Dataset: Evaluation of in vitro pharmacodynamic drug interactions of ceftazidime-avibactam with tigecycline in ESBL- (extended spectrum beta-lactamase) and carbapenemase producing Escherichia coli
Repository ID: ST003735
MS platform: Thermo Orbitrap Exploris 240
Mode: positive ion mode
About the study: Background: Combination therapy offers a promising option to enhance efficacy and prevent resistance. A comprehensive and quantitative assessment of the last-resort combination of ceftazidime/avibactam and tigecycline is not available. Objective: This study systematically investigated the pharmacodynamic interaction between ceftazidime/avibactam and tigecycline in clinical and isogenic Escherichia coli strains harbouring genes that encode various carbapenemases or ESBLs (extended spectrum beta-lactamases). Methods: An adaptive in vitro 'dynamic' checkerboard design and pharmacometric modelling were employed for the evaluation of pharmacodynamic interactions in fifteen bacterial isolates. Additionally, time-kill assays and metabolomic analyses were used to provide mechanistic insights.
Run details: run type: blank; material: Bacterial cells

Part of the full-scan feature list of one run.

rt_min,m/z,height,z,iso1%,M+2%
0.03,124.0864,1.3e4,-,-,-
0.06,332.3438,2.5e4,-,-,-
0.09,124.0867,1.8e4,-,-,-
0.12,798.5959,1.4e4,-,-,-
0.20,856.3033,1.4e4,-,-,-
0.21,72.0807,3.0e5,-,-,-
0.23,150.0581,3.9e5,-,-,-
0.23,186.9808,3.6e4,-,-,-
0.23,139.9877,3.4e4,-,-,-
0.23,173.0782,1.4e4,-,-,-
0.23,75.0551,1.2e4,-,-,-
0.24,70.0650,3.6e5,-,-,-
0.24,130.0497,2.7e5,-,-,-
0.24,76.0392,1.1e5,-,-,-
0.24,140.9955,1.5e4,-,-,-
0.24,817.2742,1.2e4,-,-,-
0.26,142.0861,1.5e5,-,-,-
0.27,836.6215,1.4e4,-,-,-
0.31,141.9832,1.2e4,-,-,-
0.37,779.2492,1.4e4,-,-,-
0.43,72.0806,3.7e5,-,-,-
0.43,130.0497,3.5e5,-,-,-
0.43,128.0704,2.6e5,-,-,-
0.43,74.0599,1.7e5,-,-,-
0.43,106.0497,1.3e5,-,-,-
0.43,84.0442,8.3e4,-,-,-
0.44,102.1276,3.5e5,-,-,-
0.46,124.0867,1.7e4,-,-,-
0.46,174.9566,1.4e4,-,-,-
0.51,332.3203,2.4e4,-,-,-
0.51,111.0201,1.4e4,-,-,-
0.55,740.2206,1.5e4,-,-,-
0.55,117.0674,1.3e4,-,-,-
0.57,798.2620,1.8e4,-,-,-
0.57,124.0868,1.4e4,-,-,-
0.57,133.0687,1.3e4,-,-,-
0.58,836.9560,1.5e4,-,-,-
0.60,582.5924,1.5e4,-,-,-
0.67,72.0806,3.4e5,-,-,-
0.67,651.1214,6.2e4,-,-,-
0.67,724.1425,5.8e4,-,-,-
0.69,708.5106,3.9e5,1,53,-
0.69,464.3580,3.8e5,1,27,-
0.69,611.1675,3.5e5,-,-,-
0.69,69.7998,2.7e5,-,-,-
0.69,552.4100,2.3e5,-,-,-
0.69,61.5755,1.7e5,-,-,-
0.69,575.1048,1.6e5,-,-,-
0.69,568.1911,1.5e5,1,42,-
0.69,649.1232,1.3e5,-,-,-
0.69,613.1644,1.2e5,1,41,-
0.69,736.5421,1.2e5,1,62,-
0.69,576.1052,9.9e4,-,-,-
0.69,764.5731,9.3e4,-,-,-
0.69,643.2101,7.8e4,-,-,-
0.69,577.1023,7.8e4,-,-,-
0.69,723.1420,7.7e4,-,-,-
0.69,644.2068,6.1e4,-,-,-
0.71,356.0686,3.2e5,-,-,-
0.71,523.2450,3.1e5,1,35,-
0.71,508.3840,3.0e5,-,-,-
0.71,507.2713,2.9e5,1,31,-
0.71,224.0630,2.8e5,-,-,-
0.71,447.1161,2.3e5,1,27,-
0.71,420.3317,2.3e5,-,-,-
0.71,378.2849,2.2e5,1,24,-
0.71,530.3473,2.2e5,1,38,-
0.71,149.0447,2.0e5,-,-,-
0.71,480.1568,1.8e5,-,-,-
0.71,536.3897,1.7e5,2,45,-
0.71,422.3839,1.6e5,-,-,-
0.71,436.3995,1.5e5,-,-,-
0.71,529.3268,1.4e5,-,-,-
0.71,596.4365,1.3e5,-,-,-
0.71,516.3314,1.3e5,-,-,-
0.71,730.5665,1.3e5,-,-,-
0.71,241.0741,1.2e5,-,-,-
0.71,298.0816,1.2e5,-,-,-
0.71,594.1570,1.1e5,1,62,-
0.71,558.4022,1.1e5,2,87,-
0.71,299.0791,9.4e4,-,-,-
0.71,543.3426,9.4e4,-,-,-
0.71,73.0456,9.2e4,-,-,-
0.71,803.2429,8.6e4,-,-,-
0.71,315.0929,7.6e4,-,-,-
0.71,389.1115,7.0e4,-,-,-
0.71,252.1534,4.9e4,-,-,-
0.72,319.2840,4.0e5,1,22,-
0.72,790.5871,3.9e5,1,42,-
0.72,408.3682,3.8e5,1,24,-
0.72,672.5248,3.7e5,1,40,-
0.72,776.5717,3.5e5,1,33,-
0.72,350.3262,3.1e5,-,-,-
0.72,470.3504,2.9e5,-,-,-
0.72,333.2997,2.9e5,-,-,-
0.72,716.5509,2.7e5,1,35,-
0.72,760.2191,2.5e5,-,-,-
0.72,510.4361,2.5e5,-,-,-
0.72,492.3636,2.3e5,2,52,-
0.72,834.6137,2.3e5,1,54,-
